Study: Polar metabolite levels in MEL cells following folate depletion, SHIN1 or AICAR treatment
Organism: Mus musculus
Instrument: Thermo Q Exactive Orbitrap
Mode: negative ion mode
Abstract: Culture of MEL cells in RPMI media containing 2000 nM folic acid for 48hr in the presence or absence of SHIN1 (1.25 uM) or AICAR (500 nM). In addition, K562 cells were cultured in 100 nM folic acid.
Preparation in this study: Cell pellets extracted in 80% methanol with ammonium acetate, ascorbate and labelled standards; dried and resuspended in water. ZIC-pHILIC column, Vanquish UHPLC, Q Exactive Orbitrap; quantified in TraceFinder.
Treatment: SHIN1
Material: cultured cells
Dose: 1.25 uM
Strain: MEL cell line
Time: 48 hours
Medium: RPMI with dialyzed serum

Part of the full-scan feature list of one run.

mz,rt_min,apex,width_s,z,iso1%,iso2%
121.040,9.33,7.0e5,16,-,-,-
124.007,9.33,6.3e5,11,-,-,-
241.082,9.33,2.0e5,18,-,-,-
73.569,9.33,2.0e5,11,-,-,-
316.036,9.33,1.7e5,23,-,-,-
344.062,9.33,1.5e5,23,-,-,-
73.568,9.33,1.4e5,14,-,-,-
82.030,9.33,1.2e5,9,-,-,-
157.123,9.33,1.1e5,36,-,-,-
838.138,9.36,9.2e5,11,1,24,-
175.015,9.36,6.3e5,14,-,-,-
153.028,9.36,3.5e5,11,-,-,-
112.988,9.36,3.0e5,11,-,-,-
175.013,9.36,2.2e5,9,-,-,-
174.963,9.36,1.8e5,14,-,-,-
329.061,9.36,1.5e5,14,-,-,-
200.025,9.36,1.1e5,9,-,-,-
366.031,9.36,9.3e4,9,-,-,-
320.061,9.36,6.0e4,9,-,-,-
190.035,9.40,7.2e5,16,-,-,-
70.030,9.40,6.3e5,9,-,-,-
118.051,9.40,6.1e5,14,-,-,-
197.006,9.40,4.9e5,14,-,-,-
201.021,9.40,4.7e5,16,-,-,-
361.021,9.40,4.0e5,16,-,-,-
373.038,9.40,3.9e5,11,1,40,99
278.001,9.40,2.3e5,16,-,-,-
253.001,9.40,2.2e5,16,-,-,-
393.048,9.40,2.0e5,18,-,-,-
391.032,9.40,1.6e5,16,-,-,-
116.007,9.40,1.3e5,14,-,-,-
360.025,9.40,1.2e5,14,-,-,-
112.040,9.40,7.4e4,9,-,-,-
278.998,9.44,8.2e5,16,-,-,-
175.031,9.44,7.5e5,16,-,-,-
358.046,9.44,6.7e5,14,-,-,-
134.045,9.44,6.6e5,14,-,-,-
231.062,9.44,5.6e5,18,-,-,-
384.018,9.44,5.3e5,11,-,-,-
175.035,9.44,3.7e5,14,-,-,-
114.015,9.44,3.5e5,9,-,-,-
849.117,9.44,2.5e5,11,-,-,-
185.988,9.44,2.4e5,14,-,-,-
175.087,9.44,2.2e5,9,-,-,-
383.010,9.44,2.2e5,14,-,-,-
170.046,9.44,1.6e5,23,-,-,-
266.088,9.44,1.6e5,21,-,-,-
437.020,9.44,1.3e5,11,-,-,-
171.030,9.44,8.4e4,23,-,-,-
502.067,9.44,6.0e4,9,-,-,-
114.023,9.48,6.6e5,14,-,-,-
370.022,9.48,4.8e5,14,-,-,-
292.067,9.48,3.9e5,18,-,-,-
186.072,9.48,2.9e5,14,-,-,-
132.030,9.48,1.7e5,18,-,-,-
466.010,9.48,1.6e5,9,-,-,-
114.052,9.48,1.5e5,11,-,-,-
356.975,9.48,1.4e5,14,-,-,-
418.092,9.48,1.3e5,9,-,-,-
252.072,9.48,1.0e5,9,-,-,-
91.720,9.48,7.2e4,11,-,-,-
113.012,9.52,8.3e5,11,-,-,-
187.001,9.52,8.2e5,16,-,-,-
85.017,9.52,8.1e5,11,-,-,-
98.024,9.52,7.3e5,16,-,-,-
332.062,9.52,3.8e5,30,-,-,-
115.016,9.52,3.8e5,14,-,-,-
188.056,9.52,3.8e5,14,-,-,-
603.991,9.52,3.3e5,16,-,-,-
283.057,9.52,2.9e5,16,-,-,-
225.984,9.52,2.8e5,14,-,-,-
144.030,9.52,2.4e5,14,-,-,-
263.981,9.52,1.8e5,14,-,-,-
114.024,9.55,5.3e5,14,-,-,-
245.971,9.55,5.1e5,14,-,-,-
139.999,9.55,5.0e5,16,-,-,-
330.027,9.55,3.2e5,9,-,-,-
186.019,9.55,2.6e5,14,-,-,-
172.025,9.55,2.1e5,21,-,-,-
114.026,9.55,1.9e5,16,-,-,-
581.996,9.55,1.7e5,14,-,-,-
154.012,9.55,1.6e5,14,-,-,-
410.972,9.55,1.5e5,11,-,-,-
201.999,9.59,5.2e5,14,-,-,-
337.088,9.59,2.5e5,23,-,-,-
177.004,9.59,2.4e5,27,-,-,-
277.037,9.59,1.8e5,18,-,-,-
157.123,9.59,1.2e5,16,-,-,-
76.970,9.63,4.3e5,64,-,-,-
243.014,9.63,3.7e5,14,-,-,-
94.993,9.63,7.9e4,9,-,-,-
134.047,9.67,9.5e5,14,-,-,-
378.031,9.67,5.9e5,25,-,-,-
366.031,9.67,3.8e5,9,-,-,-
111.020,9.67,2.9e5,14,-,-,-
348.020,9.67,1.5e5,14,-,-,-
112.987,9.67,6.4e4,11,-,-,-
334.077,9.71,9.3e5,14,1,13,-
355.040,9.71,4.4e5,9,-,-,-
367.052,9.71,2.1e5,14,-,-,-
397.130,9.71,1.1e5,11,-,-,-
375.034,9.71,1.1e5,9,-,-,-
307.114,9.71,1.0e5,9,-,-,-
123.902,9.71,9.5e4,14,-,-,-
91.022,9.71,7.5e4,9,-,-,-
248.058,9.74,6.9e5,9,-,-,-
348.057,9.74,5.4e5,16,-,-,-
108.042,9.74,4.9e5,14,-,-,-
337.062,9.74,4.4e5,14,-,-,-
315.035,9.74,3.1e5,14,-,-,-
245.030,9.74,2.9e5,18,-,-,-
235.045,9.74,2.8e5,18,-,-,-
184.001,9.74,2.5e5,16,-,-,-
289.019,9.74,2.3e5,16,-,-,-
378.067,9.74,2.1e5,27,-,-,-
288.035,9.74,2.1e5,30,-,-,-
279.036,9.74,2.1e5,14,-,-,-
174.012,9.74,2.0e5,37,-,-,-
383.083,9.74,1.9e5,9,-,-,-
262.056,9.74,1.8e5,21,-,-,-
77.028,9.74,1.7e5,11,-,-,-
405.067,9.74,1.4e5,11,-,-,-
157.014,9.74,1.2e5,18,-,-,-
371.046,9.74,1.0e5,9,-,-,-
308.072,9.74,9.3e4,9,-,-,-
83.014,9.74,8.7e4,16,-,-,-
361.022,9.74,8.5e4,11,-,-,-
208.046,9.74,8.5e4,9,-,-,-
258.061,9.74,6.9e4,9,-,-,-
323.062,9.78,8.5e5,23,-,-,-
278.056,9.78,5.6e5,9,-,-,-
323.042,9.78,5.4e5,14,-,-,-
317.015,9.78,5.2e5,32,-,-,-
146.035,9.78,5.2e5,9,-,-,-
320.062,9.78,5.1e5,25,-,-,-
146.000,9.78,5.0e5,9,-,-,-
186.025,9.78,5.0e5,18,-,-,-
110.985,9.78,3.5e5,11,-,-,-
314.051,9.78,3.3e5,14,-,-,-
409.098,9.78,3.3e5,16,-,-,-
331.054,9.78,3.1e5,11,-,-,-
331.046,9.78,2.6e5,11,-,-,-
244.046,9.78,2.5e5,21,-,-,-
313.067,9.78,2.5e5,9,-,-,-
261.025,9.78,2.4e5,30,-,-,-
353.072,9.78,2.3e5,11,-,-,-
338.073,9.78,2.3e5,14,-,-,-
249.042,9.78,2.2e5,11,-,-,-
129.032,9.78,2.2e5,11,-,-,-
239.003,9.78,2.1e5,14,-,-,-
217.035,9.78,2.0e5,14,-,-,-
265.056,9.78,1.8e5,23,-,-,-
347.043,9.78,1.8e5,14,-,-,-
316.981,9.78,1.7e5,9,-,-,-
334.058,9.78,1.7e5,25,-,-,-
100.040,9.78,1.6e5,21,-,-,-
423.030,9.78,1.5e5,14,-,-,-
322.046,9.78,1.5e5,14,-,-,-
278.068,9.78,1.4e5,11,-,-,-
293.098,9.78,1.3e5,9,-,-,-
322.058,9.78,1.2e5,9,-,-,-
494.095,9.78,1.1e5,7,-,-,-
305.070,9.78,1.1e5,9,-,-,-
286.056,9.78,1.1e5,9,-,-,-
158.009,9.78,1.1e5,9,-,-,-
287.004,9.78,1.1e5,18,-,-,-
141.019,9.78,9.6e4,16,-,-,-
250.019,9.78,8.6e4,11,-,-,-
199.036,9.78,8.5e4,14,-,-,-
303.035,9.78,8.3e4,14,-,-,-
293.032,9.78,7.9e4,11,-,-,-
112.999,9.78,7.7e4,32,-,-,-
118.014,9.78,6.3e4,9,-,-,-
315.068,9.82,6.2e5,14,-,-,-
260.041,9.82,3.7e5,14,-,-,-
232.082,9.82,3.3e5,14,-,-,-
114.056,9.82,2.7e5,41,-,-,-
379.051,9.82,2.7e5,11,-,-,-
201.051,9.82,2.7e5,14,-,-,-
326.072,9.82,2.6e5,14,-,-,-
290.068,9.82,2.5e5,9,-,-,-
352.069,9.82,2.4e5,9,-,-,-
321.046,9.82,2.3e5,14,-,-,-
346.058,9.82,2.0e5,11,-,-,-
107.066,9.82,1.9e5,9,-,-,-
276.072,9.82,1.9e5,14,-,-,-
202.003,9.82,1.8e5,14,-,-,-
172.061,9.82,1.7e5,11,-,-,-
285.025,9.82,1.5e5,11,-,-,-
288.072,9.82,1.5e5,32,-,-,-
121.029,9.82,1.3e5,85,-,-,-
520.037,9.82,1.3e5,9,-,-,-
151.056,9.82,1.2e5,9,-,-,-
337.040,9.82,8.3e4,11,-,-,-
146.055,9.86,4.5e5,14,-,-,-
218.067,9.86,3.6e5,14,-,-,-
145.997,9.86,3.4e5,14,-,-,-
259.009,9.86,2.7e5,30,-,-,-
339.057,9.86,2.4e5,16,-,-,-
228.051,9.86,2.3e5,14,-,-,-
335.073,9.86,2.1e5,14,-,-,-
293.175,9.86,2.0e5,135,-,-,-
300.072,9.86,1.5e5,18,-,-,-
310.020,9.86,1.4e5,21,-,-,-
272.041,9.86,1.4e5,32,-,-,-
416.083,9.86,1.3e5,14,-,-,-
179.019,9.86,1.1e5,37,-,-,-
270.025,9.86,8.6e4,30,-,-,-
202.035,9.90,6.6e5,25,-,-,-
267.072,9.90,6.3e5,14,1,12,-
122.985,9.90,5.1e5,16,-,-,-
78.959,9.90,4.4e5,18,-,-,-
351.057,9.90,4.3e5,21,-,-,-
346.041,9.90,3.2e5,11,-,-,-
512.051,9.90,3.2e5,15,1,22,5
168.043,9.90,2.4e5,14,-,-,-
88.988,9.90,2.1e5,114,-,-,-
351.093,9.90,2.0e5,9,-,-,-
335.062,9.90,1.8e5,23,-,-,-
167.035,9.90,1.3e5,9,-,-,-
230.030,9.90,1.1e5,23,-,-,-
331.030,9.90,9.5e4,9,-,-,-
434.074,9.90,9.2e4,9,-,-,-
511.055,9.90,7.0e4,16,-,-,-
422.111,9.90,6.0e4,9,-,-,-
301.065,9.93,5.2e5,9,-,-,-
152.012,9.93,3.2e5,14,-,-,-
343.091,9.93,2.2e5,9,-,-,-
247.045,9.93,1.9e5,25,-,-,-
223.045,9.93,1.7e5,11,-,-,-
95.962,9.93,1.3e5,11,-,-,-
302.044,9.93,1.2e5,9,-,-,-
123.902,9.93,1.1e5,18,-,-,-
227.067,9.93,6.8e4,9,-,-,-
144.066,9.93,6.3e4,16,-,-,-
140.035,9.93,6.3e4,46,-,-,-
261.072,9.97,6.3e5,16,-,-,-
300.036,9.97,6.1e5,18,-,-,-
132.035,9.97,3.7e5,11,-,-,-
315.096,9.97,3.0e5,11,-,-,-
334.125,9.97,2.8e5,14,-,-,-
118.998,9.97,2.4e5,32,-,-,-
133.027,9.97,2.4e5,11,-,-,-
558.065,9.97,1.7e5,11,-,-,-
264.072,9.97,1.6e5,14,-,-,-
201.040,9.97,1.5e5,23,-,-,-
306.063,9.97,1.1e5,16,-,-,-
305.032,9.97,1.1e5,11,-,-,-
145.062,9.97,1.1e5,21,-,-,-
280.067,9.97,1.0e5,11,-,-,-
260.077,9.97,1.0e5,14,-,-,-
361.022,9.97,9.6e4,11,-,-,-
315.056,9.97,9.6e4,14,-,-,-
281.248,9.97,9.6e4,66,-,-,-
478.100,9.97,9.5e4,11,-,-,-
190.035,9.97,9.3e4,44,-,-,-
131.989,9.97,9.1e4,9,-,-,-
363.057,9.97,8.9e4,21,-,-,-
137.034,9.97,7.6e4,34,-,-,-
92.047,9.97,6.7e4,9,-,-,-
283.066,9.97,6.4e4,18,-,-,-
287.049,10.01,5.2e5,9,-,-,-
307.083,10.01,4.1e5,18,-,-,-
334.046,10.01,2.9e5,14,-,-,-
172.010,10.01,2.6e5,9,-,-,-
199.024,10.01,2.3e5,27,-,-,-
391.032,10.01,2.3e5,11,-,-,-
249.025,10.01,2.1e5,16,-,-,-
419.046,10.01,2.1e5,14,-,-,-
347.122,10.01,1.7e5,16,-,-,-
273.025,10.01,1.7e5,16,-,-,-
197.009,10.01,1.7e5,18,-,-,-
300.048,10.01,1.4e5,21,-,-,-
232.046,10.01,1.3e5,25,-,-,-
221.030,10.01,1.3e5,27,-,-,-
466.101,10.01,1.2e5,11,-,-,-
522.090,10.01,9.9e4,14,-,-,-
126.019,10.01,9.4e4,57,-,-,-
136.037,10.01,8.6e4,11,-,-,-
307.048,10.01,7.7e4,18,-,-,-
76.012,10.01,7.7e4,16,-,-,-
322.058,10.01,7.4e4,14,-,-,-
374.086,10.01,6.9e4,9,-,-,-
297.036,10.05,9.7e5,14,1,11,6
336.109,10.05,8.6e5,14,-,-,-
277.056,10.05,8.0e5,32,-,-,-
319.076,10.05,5.9e5,11,1,17,-
363.073,10.05,3.9e5,14,-,-,-
200.020,10.05,3.1e5,32,-,-,-
171.006,10.05,3.1e5,11,-,-,-
290.051,10.05,3.0e5,30,-,-,-
246.061,10.05,1.7e5,34,-,-,-
190.052,10.05,1.6e5,21,-,-,-
495.127,10.05,1.5e5,9,-,-,-
103.999,10.05,1.4e5,57,-,-,-
272.053,10.05,1.2e5,11,-,-,-
164.065,10.05,1.2e5,16,-,-,-
124.988,10.05,1.1e5,64,-,-,-
316.030,10.05,9.4e4,16,-,-,-
127.999,10.05,8.2e4,44,-,-,-
286.020,10.05,8.1e4,9,-,-,-
432.078,10.05,6.6e4,23,-,-,-
181.014,10.05,6.4e4,16,-,-,-
309.046,10.05,6.0e4,16,-,-,-
229.035,10.09,5.1e5,48,-,-,-
351.102,10.09,5.0e5,14,-,-,-
268.030,10.09,4.7e5,21,-,-,-
350.053,10.09,3.7e5,23,-,-,-
306.046,10.09,3.0e5,21,-,-,-
329.120,10.09,2.7e5,11,-,-,-
341.109,10.09,2.3e5,16,-,-,-
110.024,10.09,2.1e5,46,-,-,-
282.082,10.09,1.9e5,11,-,-,-
411.068,10.09,1.8e5,18,-,-,-
319.030,10.09,1.8e5,14,-,-,-
119.035,10.09,1.7e5,50,-,-,-
240.014,10.09,1.4e5,11,-,-,-
212.020,10.09,1.4e5,18,-,-,-
321.094,10.09,1.3e5,28,-,-,-
448.103,10.09,1.2e5,14,-,-,-
506.172,10.09,1.2e5,11,-,-,-
267.033,10.09,1.2e5,21,-,-,-
157.123,10.09,1.1e5,67,-,-,-
269.041,10.09,8.7e4,14,-,-,-
299.052,10.09,8.6e4,16,-,-,-
233.030,10.09,8.1e4,16,-,-,-
329.062,10.09,7.9e4,11,-,-,-
198.040,10.09,7.6e4,46,-,-,-
171.030,10.09,7.5e4,18,-,-,-
361.041,10.09,7.4e4,21,-,-,-
380.046,10.09,7.0e4,16,-,-,-
344.083,10.09,6.1e4,9,-,-,-
186.038,10.12,7.8e5,18,-,-,-
201.004,10.12,4.8e5,14,-,-,-
234.025,10.12,4.6e5,14,-,-,-
160.025,10.12,4.1e5,14,-,-,-
164.062,10.12,2.3e5,16,-,-,-
204.036,10.12,1.6e5,21,-,-,-
344.026,10.12,1.6e5,16,-,-,-
367.051,10.12,1.5e5,39,-,-,-
165.053,10.12,1.3e5,16,-,-,-
116.035,10.12,1.2e5,76,-,-,-
349.057,10.12,1.1e5,23,-,-,-
333.046,10.12,1.1e5,18,-,-,-
164.047,10.12,1.0e5,18,-,-,-
261.061,10.12,9.6e4,23,-,-,-
346.007,10.12,8.3e4,23,-,-,-
381.083,10.12,6.9e4,18,-,-,-
317.062,10.12,6.9e4,23,-,-,-
96.985,10.12,6.2e4,27,-,-,-
392.047,10.12,6.0e4,14,-,-,-
362.073,10.16,4.9e5,25,-,-,-
248.077,10.16,3.4e5,11,-,-,-
243.014,10.16,1.7e5,16,-,-,-
359.037,10.16,1.7e5,11,-,-,-
466.002,10.16,1.6e5,16,-,-,-
491.096,10.16,1.3e5,16,-,-,-
524.100,10.16,9.5e4,9,-,-,-
460.073,10.16,9.2e4,16,-,-,-
447.991,10.16,9.2e4,11,-,-,-
249.061,10.16,9.1e4,18,-,-,-
230.038,10.16,6.1e4,23,-,-,-
502.118,10.18,6.4e4,8,-,-,-
158.993,10.20,7.2e5,14,-,-,-
487.100,10.20,3.4e5,11,-,-,-
382.079,10.20,2.6e5,25,-,-,-
278.051,10.20,1.9e5,23,-,-,-
380.064,10.20,1.3e5,25,-,-,-
293.051,10.20,1.3e5,44,-,-,-
125.047,10.20,1.2e5,14,-,-,-
529.081,10.20,1.1e5,9,-,-,-
510.073,10.20,1.0e5,16,1,28,-
378.066,10.20,8.6e4,30,-,-,-
234.061,10.20,8.2e4,30,-,-,-
257.077,10.20,6.3e4,11,-,-,-
162.041,10.20,6.2e4,16,-,-,-
313.044,10.24,5.9e5,11,-,-,-
100.004,10.24,5.1e5,7,-,-,-
364.052,10.24,3.6e5,27,-,-,-
323.028,10.24,1.8e5,14,-,-,-
73.029,10.24,1.6e5,14,-,-,-
203.067,10.24,1.1e5,18,-,-,-
219.051,10.24,1.0e5,14,-,-,-
520.117,10.24,6.2e4,23,-,-,-
628.058,10.28,3.8e5,14,1,17,-
331.007,10.28,1.7e5,9,-,-,-
208.028,10.28,1.3e5,14,-,-,-
243.098,10.28,1.3e5,14,-,-,-
317.051,10.28,1.2e5,23,-,-,-
112.040,10.28,7.4e4,69,-,-,-
222.061,10.28,6.7e4,11,-,-,-
143.994,10.32,9.5e5,12,-,-,-
613.141,10.32,8.3e5,14,1,25,-
219.014,10.32,6.3e5,18,1,8,-
202.072,10.32,6.2e5,16,1,11,-
176.020,10.32,5.6e5,12,-,-,-
72.009,10.32,3.8e5,12,-,-,-
379.030,10.32,3.6e5,14,-,-,-
346.018,10.32,2.0e5,9,-,-,-
157.014,10.32,1.7e5,28,-,-,-
